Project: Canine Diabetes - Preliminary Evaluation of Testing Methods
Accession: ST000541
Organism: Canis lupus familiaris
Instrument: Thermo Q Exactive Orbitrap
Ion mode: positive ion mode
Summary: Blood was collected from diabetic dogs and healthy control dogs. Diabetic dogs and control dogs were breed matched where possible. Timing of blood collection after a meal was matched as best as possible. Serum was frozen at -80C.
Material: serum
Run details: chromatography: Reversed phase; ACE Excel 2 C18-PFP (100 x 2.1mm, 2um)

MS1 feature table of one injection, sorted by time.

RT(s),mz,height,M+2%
40,346.862,5.4e5,-
40,472.808,5.3e5,-
40,203.222,4.7e5,-
40,656.713,4.2e5,-
40,722.702,4.2e5,-
40,652.718,3.9e5,-
40,598.755,3.7e5,-
40,780.663,3.1e5,-
40,782.658,2.8e5,-
40,724.699,2.5e5,-
40,720.708,2.3e5,-
40,840.615,2.1e5,-
40,906.608,1.8e5,-
40,484.788,1.7e5,-
40,848.648,1.6e5,-
40,586.728,8.5e5,-
40,526.772,8.4e5,-
40,462.779,8.4e5,-
40,278.874,7.0e5,-
40,530.766,6.0e5,-
40,588.725,5.6e5,-
40,584.731,4.7e5,-
40,646.683,4.3e5,-
40,209.090,4.2e5,-
40,712.674,3.8e5,-
40,714.671,3.2e5,-
40,772.630,2.9e5,-
40,642.689,2.8e5,-
40,770.633,2.6e5,-
40,590.722,1.9e5,-
40,464.776,1.8e5,-
40,838.621,1.8e5,-
40,710.680,1.7e5,-
40,648.681,1.6e5,-
41,448.756,1.2e6,-
41,518.741,1.2e6,-
41,336.833,1.2e6,-
41,452.750,1.2e6,-
41,576.699,8.6e5,-
41,516.744,8.0e5,-
41,520.738,7.4e5,-
41,578.696,6.2e5,-
41,644.686,5.8e5,-
41,634.657,4.9e5,-
41,506.715,4.8e5,-
41,636.654,4.7e5,-
41,574.702,4.7e5,-
41,454.747,3.9e5,-
41,702.646,3.7e5,-
41,704.642,3.7e5,-
41,580.692,3.0e5,-
41,760.605,2.9e5,-
41,694.612,2.8e5,-
41,522.734,2.5e5,-
41,692.617,2.5e5,-
41,632.660,2.1e5,-
41,696.610,2.1e5,-
41,628.622,2.0e5,-
41,830.588,2.0e5,-
41,820.556,2.0e5,-
41,706.640,1.8e5,-
41,338.830,1.7e5,-
41,818.562,1.6e5,-
41,810.528,1.5e5,-
41,440.724,1.1e6,-
41,508.712,9.9e5,-
41,442.721,8.6e5,-
41,510.709,7.5e5,-
41,438.727,5.5e5,-
41,566.670,5.4e5,-
41,500.680,4.8e5,-
41,386.760,4.2e5,-
41,626.625,3.6e5,-
41,444.719,3.6e5,-
41,328.801,3.6e5,-
41,512.706,3.5e5,-
41,396.788,3.4e5,-
41,624.629,2.8e5,-
41,270.843,2.7e5,-
41,564.673,2.5e5,-
41,192.998,2.5e5,-
41,496.686,2.5e5,-
41,638.651,2.2e5,-
41,752.571,2.2e5,-
41,764.598,2.0e5,-
41,592.673,1.7e5,-
41,568.667,5.6e5,-
41,498.683,5.4e5,-
41,466.727,3.7e5,-
41,502.677,2.6e5,-
41,280.826,1.2e6,-
41,290.854,1.1e6,-
41,348.813,7.7e5,-
41,340.781,7.4e5,-
41,114.893,6.8e5,-
41,408.768,6.8e5,-
41,122.924,6.0e5,-
41,338.784,5.7e5,-
41,398.740,5.1e5,-
41,360.839,4.3e5,-
41,476.756,3.8e5,-
41,396.743,3.3e5,-
41,762.601,3.0e5,-
41,135.977,2.8e5,-
41,284.001,2.5e5,-
41,524.686,2.5e5,-
41,205.092,2.4e5,-
41,544.743,2.2e5,-
41,166.906,2.1e5,-
41,536.712,2.0e5,-
41,79.990,2.0e5,-
41,100.917,2.0e5,-
41,532.717,1.9e5,-
41,231.988,1.7e5,-
41,602.701,1.6e5,-
41,402.735,1.6e5,-
41,282.823,1.2e6,-
41,268.027,8.2e5,-
41,350.810,7.9e5,-
41,292.851,7.4e5,-
41,355.057,7.3e5,-
41,358.842,6.8e5,-
41,336.014,6.1e5,-
41,406.771,5.4e5,-
41,226.862,5.2e5,-
41,416.800,4.9e5,-
41,418.797,4.6e5,-
41,255.977,4.6e5,-
41,164.909,4.3e5,-
41,265.087,4.3e5,-
41,183.110,3.4e5,-
41,202.068,3.2e5,-
41,248.870,2.9e5,-
41,468.725,2.9e5,-
41,458.696,2.6e5,-
41,534.715,2.6e5,-
41,474.759,2.5e5,-
41,570.664,2.5e5,-
41,238.841,2.4e5,-
41,464.730,2.4e5,-
41,486.785,2.3e5,-
41,240.838,2.2e5,-
41,478.753,2.1e5,-
41,526.684,1.8e5,-
42,179.090,7.0e5,-
42,124.037,3.4e5,-
42,456.698,3.1e5,-
42,180.074,2.6e5,-
42,165.987,2.5e5,-
42,138.052,2.1e5,-
42,149.993,2.1e5,-
42,582.645,1.6e5,-
42,211.141,8.8e5,-
42,154.880,8.3e5,-
42,156.877,5.9e5,-
42,558.638,3.8e5,-
42,556.641,2.7e5,-
42,560.634,2.4e5,-
42,616.596,1.8e5,-
42,315.957,1.6e5,-
42,270.797,1.3e6,-
42,488.654,1.2e6,-
42,76.039,1.1e6,-
42,260.814,1.1e6,-
42,490.651,1.0e6,-
42,214.836,9.6e5,-
42,434.690,9.4e5,-
42,212.839,9.2e5,-
42,274.791,9.2e5,-
42,376.731,9.1e5,-
42,428.698,8.9e5,-
42,492.648,8.9e5,-
42,548.610,8.5e5,-
42,330.752,8.2e5,-
42,318.772,7.8e5,-
42,388.711,7.6e5,-
42,546.612,6.6e5,-
42,390.708,6.3e5,-
42,448.667,5.5e5,-
42,332.749,5.3e5,-
42,446.669,5.0e5,-
42,257.998,5.0e5,-
42,328.755,4.8e5,-
42,506.626,4.8e5,-
42,386.714,4.0e5,-
42,450.664,3.3e5,-
42,112.037,3.0e5,-
42,444.672,2.6e5,-
42,334.746,2.0e5,-
42,237.972,1.9e5,-
42,276.788,1.8e5,-
42,158.092,1.7e5,-
42,224.112,1.3e6,-
42,177.024,9.8e5,-
42,176.115,8.8e5,-
42,494.841,8.4e5,-
42,157.073,7.6e5,-
42,227.944,7.4e5,-
42,109.076,5.4e5,-
42,492.845,5.2e5,-
